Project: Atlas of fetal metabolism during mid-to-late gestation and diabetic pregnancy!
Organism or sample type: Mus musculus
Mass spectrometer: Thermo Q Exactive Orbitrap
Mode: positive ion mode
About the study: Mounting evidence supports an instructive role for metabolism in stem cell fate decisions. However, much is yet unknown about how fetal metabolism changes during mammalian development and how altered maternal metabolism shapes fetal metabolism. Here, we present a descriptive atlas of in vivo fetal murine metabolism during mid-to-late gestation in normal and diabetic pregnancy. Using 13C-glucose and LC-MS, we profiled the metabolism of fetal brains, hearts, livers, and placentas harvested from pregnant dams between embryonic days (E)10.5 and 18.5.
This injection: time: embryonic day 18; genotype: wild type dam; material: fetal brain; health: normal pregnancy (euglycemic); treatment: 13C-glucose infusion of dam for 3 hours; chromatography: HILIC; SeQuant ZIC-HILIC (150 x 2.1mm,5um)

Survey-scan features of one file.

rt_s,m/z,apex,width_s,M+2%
1318,118.072,3.7e3,31,-
1322,156.002,1.3e4,153,-
1322,95.040,1.2e4,174,-
1322,245.019,1.0e4,149,-
1322,199.979,1.0e4,149,-
1322,325.959,8.0e3,146,-
1322,259.962,6.7e3,149,-
1322,445.053,5.1e3,35,-
1325,260.996,1.0e4,149,-
1325,159.007,7.6e3,156,-
1325,274.958,7.2e3,146,-
1325,419.913,6.2e3,73,-
1325,258.927,5.8e3,139,-
1325,118.050,5.1e3,90,-
1325,101.071,4.7e3,31,-
1325,161.050,4.6e3,38,-
1325,201.029,3.8e3,48,-
1329,274.993,2.6e4,176,-
1329,174.000,2.6e4,169,-
1329,212.135,1.8e4,24,-
1329,212.049,1.2e4,52,-
1329,124.041,1.2e4,177,-
1329,114.055,7.7e3,218,-
1329,82.014,6.4e3,156,-
1329,113.060,6.0e3,208,-
1329,254.062,5.7e3,139,-
1329,484.893,5.6e3,24,-
1329,166.143,5.1e3,66,-
1329,214.938,5.0e3,38,-
1329,311.943,5.0e3,73,-
1329,217.006,5.0e3,100,-
1329,536.162,4.1e3,51,-
1332,197.016,7.9e4,176,-
1332,212.177,3.5e4,55,-
1332,233.967,1.4e4,169,-
1332,403.936,7.8e3,142,-
1332,142.051,6.7e3,156,-
1332,198.016,5.4e3,135,-
1332,171.120,4.9e3,174,-
1332,332.052,4.8e3,62,-
